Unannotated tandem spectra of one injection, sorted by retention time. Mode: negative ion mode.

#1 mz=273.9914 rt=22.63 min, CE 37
  m/z (Th)   Relative
   54.7526          8
   71.1726         17
   71.1765         39
   71.1919          7
   97.3892          8
   98.9492        100
  100.9461         92
  146.3404          7
  158.3813          8
  217.7713          8

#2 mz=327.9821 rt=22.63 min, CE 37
  m/z (Th)   Relative
  126.9050        100

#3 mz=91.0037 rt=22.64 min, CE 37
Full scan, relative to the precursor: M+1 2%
  m/z (Th)   Relative
   53.6703         17
   57.9687         19
   65.1006         17
   71.2278        100
   71.2313         23
   75.1669         19

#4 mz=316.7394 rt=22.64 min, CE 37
  m/z (Th)   Relative
   78.9591         12
   96.9699         13
   98.9741          7
  100.9459          4
  126.9056         20
  200.9235          4
  218.9328          5
  316.7392        100

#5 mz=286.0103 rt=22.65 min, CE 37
  m/z (Th)   Relative
   74.9242          5
   92.4299          4
   98.9490        100
  131.7197          4
  133.3567          4

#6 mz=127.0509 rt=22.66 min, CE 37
  m/z (Th)   Relative
  126.9051        100

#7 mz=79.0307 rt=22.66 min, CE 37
  m/z (Th)   Relative
   62.9640        100

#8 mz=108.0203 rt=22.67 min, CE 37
  m/z (Th)   Relative
   57.5405         13
   70.2718         13
   71.6335         12
   72.3350         14
   76.7304         14
   90.0097        100
   93.8184         13
  108.0200         30

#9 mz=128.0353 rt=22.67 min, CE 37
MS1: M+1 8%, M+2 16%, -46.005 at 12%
  m/z (Th)   Relative
   61.7067          7
   63.9473          8
   72.5735         11
   91.3523          8
  128.0355        100

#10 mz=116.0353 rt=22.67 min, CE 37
  m/z (Th)   Relative
   60.9809         13
   89.0148        100
   98.0246         11

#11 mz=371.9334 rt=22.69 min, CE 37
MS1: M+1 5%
  m/z (Th)   Relative
   71.1324         11
   71.1364          7
  126.9051        100

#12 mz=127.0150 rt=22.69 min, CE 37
  m/z (Th)   Relative
  126.9051        100

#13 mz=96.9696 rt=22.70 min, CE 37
  m/z (Th)   Relative
   78.9591        100
   96.9696         12

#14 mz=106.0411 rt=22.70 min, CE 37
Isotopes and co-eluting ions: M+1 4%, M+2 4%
  m/z (Th)   Relative
   52.7078          5
   65.0145         18
   71.5461          5
   96.5346          4
  106.0411        100

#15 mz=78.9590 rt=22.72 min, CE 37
  m/z (Th)   Relative
   62.9639          1
   78.9591        100

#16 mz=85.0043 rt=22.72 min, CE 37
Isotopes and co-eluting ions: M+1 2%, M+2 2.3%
  m/z (Th)   Relative
   57.9932          8
   85.0044        100

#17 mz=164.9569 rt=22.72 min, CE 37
  m/z (Th)   Relative
   78.9590         48
   96.9696        100
  121.0296          7

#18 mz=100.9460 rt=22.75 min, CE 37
  m/z (Th)   Relative
   84.9511          4
  100.9459        100

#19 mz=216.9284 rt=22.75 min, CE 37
  m/z (Th)   Relative
   78.9591         64
   96.9696        100
  198.9180         14

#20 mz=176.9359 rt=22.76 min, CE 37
  m/z (Th)   Relative
   78.9590        100
  158.9254         24
  176.9361         22

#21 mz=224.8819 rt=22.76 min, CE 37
  m/z (Th)   Relative
  126.9051        100

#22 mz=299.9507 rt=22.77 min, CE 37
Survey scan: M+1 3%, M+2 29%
  m/z (Th)   Relative
   98.9490        100
  126.9050          4

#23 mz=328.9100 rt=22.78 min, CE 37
  m/z (Th)   Relative
  126.9051        100

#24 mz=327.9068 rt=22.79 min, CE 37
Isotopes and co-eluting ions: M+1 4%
  m/z (Th)   Relative
  126.9051        100

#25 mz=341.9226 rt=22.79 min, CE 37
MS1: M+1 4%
  m/z (Th)   Relative
  126.9050        100

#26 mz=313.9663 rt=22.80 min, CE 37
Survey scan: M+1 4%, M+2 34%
  m/z (Th)   Relative
   71.0549          8
   98.9491        100
  126.9051         32

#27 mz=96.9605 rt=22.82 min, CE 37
  m/z (Th)   Relative
   78.9590        100

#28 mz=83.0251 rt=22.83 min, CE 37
  m/z (Th)   Relative
   62.1364          3
   63.9372          3
   71.6041         13
   83.0252        100

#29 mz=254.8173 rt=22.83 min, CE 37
  m/z (Th)   Relative
  126.9051        100
  254.8174         12

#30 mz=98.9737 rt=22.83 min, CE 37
  m/z (Th)   Relative
   80.9631         21
   82.9541        100

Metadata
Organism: Mus musculus
Mass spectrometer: Thermo Q Exactive Plus Orbitrap
Time: 60 min after glutamine
Treatment: 5 mM glutamine resupply after glutamine-free medium
Material: primary hepatocytes
Genotype: GLS2 knockout
Run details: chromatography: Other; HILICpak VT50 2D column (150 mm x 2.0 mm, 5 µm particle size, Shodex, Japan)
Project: GLS2KO vs WT mouse hepatocytes
